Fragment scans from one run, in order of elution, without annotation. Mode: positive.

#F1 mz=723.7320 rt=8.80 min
88.1127:4 369.3490:6 370.3551:10 579.5342:100 658.6100:24 663.4563:4 694.5350:13 694.6840:11 706.5085:10 723.7401:8

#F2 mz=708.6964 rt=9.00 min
59.0620:3 339.2861:2 411.3430:2 435.3446:2 575.5087:1 591.5693:5 609.5773:2 631.5615:100 663.4522:2 708.6956:16

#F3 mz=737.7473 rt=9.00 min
88.1130:25 411.3509:9 631.5622:100 632.6303:12 702.5817:10 708.5096:13 708.6087:31 708.6965:54 720.5145:13 737.7501:76

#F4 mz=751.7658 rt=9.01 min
88.1128:5 631.5633:9 632.6317:11 708.7041:6 709.3812:8 710.3824:100 711.3798:52 737.6087:11 737.7489:26 751.7612:11

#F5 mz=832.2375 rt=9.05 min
299.0616:8 337.2746:7 355.0694:22 429.0873:4 503.1070:4 617.5856:14 634.6483:5 635.5950:7 652.6548:5 832.2390:100

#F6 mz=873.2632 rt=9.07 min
59.0627:8 184.0722:46 363.1658:12 419.2372:7 475.2989:9 492.3158:7 492.4036:40 786.5991:73 856.7393:12 873.2689:100

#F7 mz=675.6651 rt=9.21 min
360.3524:90 616.1763:3 640.6287:100 658.6375:4 675.6652:32

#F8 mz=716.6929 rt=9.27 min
59.0624:28 640.6204:2 680.6199:12 703.6954:100 716.6912:61

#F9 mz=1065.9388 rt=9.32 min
149.0230:12 279.1591:6 391.2846:100 589.4827:6 613.4867:7 640.6307:61 675.6647:31 869.7252:13 886.7469:12 1065.9452:26

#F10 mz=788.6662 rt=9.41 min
184.0728:4 263.2373:1 484.6603:2 489.3932:2 491.4099:49 493.4245:1 599.5040:28 612.8853:1 771.6506:11 788.6763:100

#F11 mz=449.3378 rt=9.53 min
59.0619:40 149.0211:22 167.0331:6 279.1547:8 301.1412:10 391.2835:24 413.2647:100 436.2748:7 436.3433:21 449.3311:9

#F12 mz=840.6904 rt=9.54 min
184.0726:7 197.0804:38 237.1116:5 263.1288:4 599.5051:7 777.6133:8 786.6011:52 795.6271:36 812.6530:98 840.6899:100

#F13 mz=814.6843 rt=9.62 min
184.0724:27 493.4220:5 515.4047:6 517.4243:9 599.4960:3 601.5197:25 616.1747:6 738.6476:4 762.5984:100 814.6901:91

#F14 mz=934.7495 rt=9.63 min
184.0742:7 493.4198:6 515.4089:10 517.4293:8 601.5189:25 623.5013:16 762.5975:24 814.6860:100 917.7321:11 934.7444:50

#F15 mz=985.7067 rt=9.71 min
291.2318:7 347.2572:2 655.4922:10 677.4697:2 916.7452:3 963.7244:71 980.6397:2 980.7551:14 981.2743:7 985.7087:100

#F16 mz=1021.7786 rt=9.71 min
655.4884:2 677.4713:2 963.7292:15 980.7627:3 981.2831:1 985.7067:100 985.8539:2 986.2230:1 1021.7764:23

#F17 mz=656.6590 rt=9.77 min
313.2753:26 327.0557:7 341.3037:26 369.3499:18 439.3768:18 467.4081:5 579.3376:5 591.3684:12 621.6173:100 639.6255:29

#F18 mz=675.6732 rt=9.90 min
303.3037:2 321.3175:7 338.3377:30 360.3489:14 455.7849:10 557.1612:11 616.1689:89 640.6263:100 658.6456:55 675.6749:8

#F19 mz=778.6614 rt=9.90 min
467.4070:41 491.3340:21 493.4194:29 577.5200:25 640.6221:35 743.6194:59 761.6266:33 766.5727:18 766.6870:100 778.6567:47

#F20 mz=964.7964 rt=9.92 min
88.1127:10 601.5096:2 603.5438:2 649.5126:2 653.5380:2 899.7072:28 923.7079:82 923.7828:13 935.7071:3 935.7786:100

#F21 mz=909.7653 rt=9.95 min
59.0624:15 559.4713:48 599.5065:30 623.4957:11 818.7246:20 856.7382:50 862.6962:52 862.7794:20 880.7344:81 909.7643:100

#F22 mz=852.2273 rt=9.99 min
545.4555:5 547.4716:100 573.4882:21 575.4998:3 599.5037:51 601.5176:6 611.8790:3 827.7108:16 844.7351:54 852.2279:11

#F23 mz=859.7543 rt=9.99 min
547.4707:41 547.7666:18 548.7699:15 599.4964:20 611.8745:11 844.7368:40 851.7032:46 852.2268:50 852.7017:70 859.7484:100

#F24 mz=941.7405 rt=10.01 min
88.1128:23 575.5038:8 577.5190:85 578.5232:9 603.5396:6 604.5340:6 620.5303:6 871.7338:16 882.7562:22 888.7677:100

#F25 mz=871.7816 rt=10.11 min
572.4731:12 573.4861:43 574.4904:86 575.5024:56 576.5056:100 597.4863:34 598.4904:81 600.5042:25 832.7377:15 854.7289:78

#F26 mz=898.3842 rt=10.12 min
598.4901:7 599.5021:43 600.5057:100 601.5092:64 602.5209:7 603.5236:6 863.7391:3 871.7551:3 880.7468:15 881.7487:49

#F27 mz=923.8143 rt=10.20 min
599.5001:8 600.5049:12 601.5176:56 602.5213:100 623.5017:11 624.5053:27 625.5177:14 626.5212:33 884.7656:10 906.7592:46

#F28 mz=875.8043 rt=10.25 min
573.4861:10 575.5003:100 576.5054:43 577.5098:76 578.5130:53 599.5007:56 600.5059:20 601.5117:49 602.5133:35 858.7536:41

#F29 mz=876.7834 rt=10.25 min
576.5038:23 577.5095:40 578.5127:36 579.5157:9 601.5092:22 602.5134:23 603.5188:9 858.7509:11 859.7516:9 876.7827:100

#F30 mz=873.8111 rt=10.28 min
573.4877:8 574.4908:16 575.5013:71 576.5044:100 578.5207:9 599.5023:48 600.5051:83 602.5211:11 838.7361:7 856.7449:66

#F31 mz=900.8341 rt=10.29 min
599.5021:27 600.5054:66 601.5106:100 602.5198:93 603.5234:93 604.5375:4 605.5380:4 865.7541:7 883.7632:80 897.9032:5

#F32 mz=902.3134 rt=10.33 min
597.8641:56 601.5114:17 602.5176:27 603.5245:30 604.5292:25 613.8914:28 881.7548:17 884.7669:10 885.7695:11 902.3251:100

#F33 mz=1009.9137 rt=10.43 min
102.1271:4 625.5207:3 627.5310:31 629.5443:4 649.5176:4 651.5317:12 653.5498:9 675.5336:5 957.7896:9 974.8127:100

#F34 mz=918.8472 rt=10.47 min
609.8656:1 611.8803:1 611.9257:1 612.8859:12 613.8895:100 614.8937:75 615.9005:7 913.3194:2 916.4053:1 918.8466:2

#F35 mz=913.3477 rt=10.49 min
597.4834:1 607.8512:4 608.8602:45 609.8662:55 610.8723:47 611.8781:30 612.8841:17 613.8891:7 623.5027:2 879.7407:100

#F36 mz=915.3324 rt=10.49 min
608.8610:3 609.8669:7 610.8730:45 611.8795:48 612.8857:30 613.8920:11 614.8945:1 912.4014:1 913.3232:6 915.3311:100

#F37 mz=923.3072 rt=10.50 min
610.8762:1 611.8797:11 612.8859:68 613.8932:39 614.8936:3 615.8981:1 634.8690:1 916.3390:1 917.3469:13 923.3106:100

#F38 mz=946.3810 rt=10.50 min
88.1132:5 612.8874:2 613.8941:1 917.3444:1 923.3046:50 923.7350:2 941.8302:75 942.3563:5 943.3549:1 946.3859:100

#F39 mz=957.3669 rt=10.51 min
339.2914:7 575.5017:5 603.5361:100 625.5167:5 629.5510:15 651.5349:52 653.5498:5 933.7896:12 950.8160:44 957.3679:15

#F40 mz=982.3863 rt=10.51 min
88.1133:4 603.5349:22 651.5363:10 933.7872:5 950.8179:16 956.7759:26 957.3713:14 957.7786:100 957.8654:6 982.3898:29

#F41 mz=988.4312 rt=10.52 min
88.1133:14 89.1159:1 905.7638:1 906.7579:4 982.7919:4 982.8619:1 984.8033:4 984.8928:21 985.4097:8 988.4307:100

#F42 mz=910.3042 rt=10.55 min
605.8391:2 606.8467:2 607.8514:2 608.8582:2 609.8663:2 610.8737:1 623.5025:2 625.5146:2 905.7546:100 910.3007:14

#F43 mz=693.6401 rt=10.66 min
147.1161:3 148.1207:2 161.1313:3 162.1380:3 369.3514:33 370.3554:90 371.3580:100 372.3614:38 673.5903:23 676.6022:3

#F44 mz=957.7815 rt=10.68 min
577.5169:17 605.5488:9 625.5168:5 629.5493:5 631.5625:22 653.5474:16 679.5618:10 935.8034:12 952.8298:74 957.7861:100

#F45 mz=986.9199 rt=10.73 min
88.1125:1 102.1279:20 599.4969:1 972.8910:88 986.9061:100

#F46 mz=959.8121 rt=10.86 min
601.5209:2 603.5353:1 612.8852:3 613.8926:2 617.5501:3 619.5673:2 899.8118:1 916.8303:16 917.3491:5 959.8064:100

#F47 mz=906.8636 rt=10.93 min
575.5009:28 577.5135:21 603.5332:50 604.5345:11 605.5474:80 606.5541:12 607.5616:59 631.5641:42 633.5735:11 904.8298:100

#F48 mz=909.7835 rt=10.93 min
577.5101:9 579.5327:18 604.5380:9 605.5439:21 606.5494:13 607.5575:24 633.5743:11 904.8315:16 906.8366:83 909.7872:100

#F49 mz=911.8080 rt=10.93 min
565.5530:6 566.5544:9 579.5317:12 605.5476:6 607.5588:6 904.8278:4 906.8397:22 909.7878:100 909.8529:42 911.8006:49

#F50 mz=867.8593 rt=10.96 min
253.2525:3 578.6825:3 579.5317:86 580.5356:100 581.5419:4 581.9120:3 582.1107:7 582.2980:4 582.4811:3 865.0370:4

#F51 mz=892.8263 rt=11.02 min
537.5230:31 551.5038:4 577.5176:5 591.5421:7 593.5573:14 594.5797:5 619.5628:6 810.5973:15 810.7897:8 892.8168:100

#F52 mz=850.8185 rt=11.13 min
551.5392:66 563.5372:20 565.5517:19 577.5197:14 577.5519:33 579.5688:12 591.5665:71 673.5887:91 833.8003:13 850.8138:100

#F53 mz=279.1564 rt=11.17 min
98.9751:50 116.9847:24 134.9972:16 149.0226:100 177.0071:24 177.0433:34 195.0161:47 195.0530:50 219.0565:31 237.0641:23

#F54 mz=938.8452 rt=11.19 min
575.5052:10 593.5858:26 603.5350:9 631.5648:5 633.5801:11 635.5958:14 659.5957:11 919.8068:6 932.8633:56 938.8314:100

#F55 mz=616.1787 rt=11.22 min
102.1278:13 149.0235:47 251.0511:21 363.1721:24 383.3698:11 391.2868:44 492.4051:100 492.4428:16 557.1616:15 616.1770:89

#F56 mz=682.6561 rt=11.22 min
175.1510:7 383.3685:100 391.2863:13 419.2376:12 492.3149:6 492.4039:44 557.1552:12 616.1747:49 616.4667:7 682.6539:30

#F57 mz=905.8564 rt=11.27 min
575.5014:22 589.5527:14 591.5698:69 593.5856:100 603.5334:17 617.5846:56 619.6046:4 873.8265:5 890.8514:13 905.8554:33

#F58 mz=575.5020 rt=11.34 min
149.0223:21 195.0163:21 195.0528:14 219.0529:28 219.0941:7 237.0649:24 237.0968:7 279.0944:49 279.1530:6 575.4987:100

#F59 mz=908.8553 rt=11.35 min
551.5041:3 579.5339:32 601.5124:4 607.5582:4 635.5943:4 866.8137:17 868.9641:1 871.7712:100 871.8831:1 908.8611:18

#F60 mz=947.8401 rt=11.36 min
599.5019:2 601.5170:4 619.6053:1 643.6028:14 645.6167:30 647.6306:1 911.7812:1 925.8553:7 942.8804:18 947.8388:100

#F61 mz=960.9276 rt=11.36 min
575.5015:21 603.5333:40 631.5651:18 633.5793:10 659.5952:10 661.6131:67 663.6273:27 687.6270:25 947.8354:100 957.8957:16

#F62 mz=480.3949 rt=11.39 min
88.1121:81 89.1154:40 149.0225:100 167.0349:21 191.0673:9 279.1528:5 391.2841:94 436.3431:27 445.2965:7 480.3881:36

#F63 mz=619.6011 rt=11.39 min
88.1135:3 149.0226:4 279.1612:7 279.1786:3 391.2835:33 414.2620:3 436.3412:6 480.2793:9 480.3933:21 619.6050:100

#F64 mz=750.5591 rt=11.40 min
88.1103:9 88.1199:2 391.2791:14 480.3842:15 537.3974:15 619.3508:6 619.5388:10 619.5963:100 619.6199:40 750.5619:89

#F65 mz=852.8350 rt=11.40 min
537.4818:11 551.5352:13 565.5169:11 565.5528:34 579.5719:100 593.5845:65 619.5984:33 750.5557:47 835.8118:25 852.8353:65

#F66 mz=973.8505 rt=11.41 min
579.5690:1 599.5018:3 619.6026:2 645.6107:1 669.6140:2 671.6317:21 673.6467:2 951.8701:9 968.8945:28 973.8526:100

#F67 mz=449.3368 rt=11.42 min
59.0622:100 88.1134:1 102.1316:4 264.2586:5 305.9898:4 365.0055:1 389.0278:1 414.2845:4 449.3307:32

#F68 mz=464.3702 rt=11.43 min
74.0976:90 88.1122:11 149.0219:11 171.1358:12 431.0894:8 449.1768:30 449.2851:71 449.3381:68 449.3619:40 464.3699:100

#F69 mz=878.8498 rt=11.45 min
184.0726:12 563.5020:6 565.5497:6 579.5676:38 591.5710:17 593.5834:7 605.5837:20 619.6005:16 758.5687:100 878.8420:52

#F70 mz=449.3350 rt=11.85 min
59.0623:100 102.1277:2 149.0236:2 149.0288:4 321.9864:1 386.3556:5 389.0011:2 414.2993:3 449.3348:44

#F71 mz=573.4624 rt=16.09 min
59.0620:30 356.2903:3 384.3177:3 413.2685:2 415.2793:2 471.2000:6 513.1820:3 513.2307:5 573.4648:100

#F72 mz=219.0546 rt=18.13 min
56.9668:16 71.9530:10 98.9756:100 116.9855:62 134.9960:49 153.0066:17 177.0063:24 177.0419:53 195.0164:57 195.0536:58

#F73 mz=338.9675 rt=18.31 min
177.0075:23 195.0167:67 208.9628:13 237.0267:31 237.0633:19 250.9758:15 256.9649:12 274.9767:29 292.9840:100 338.9669:58

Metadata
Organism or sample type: Mus musculus
Material: plasma
Time: 10 months
Treatment: maternal control diet, no BPA
Dataset: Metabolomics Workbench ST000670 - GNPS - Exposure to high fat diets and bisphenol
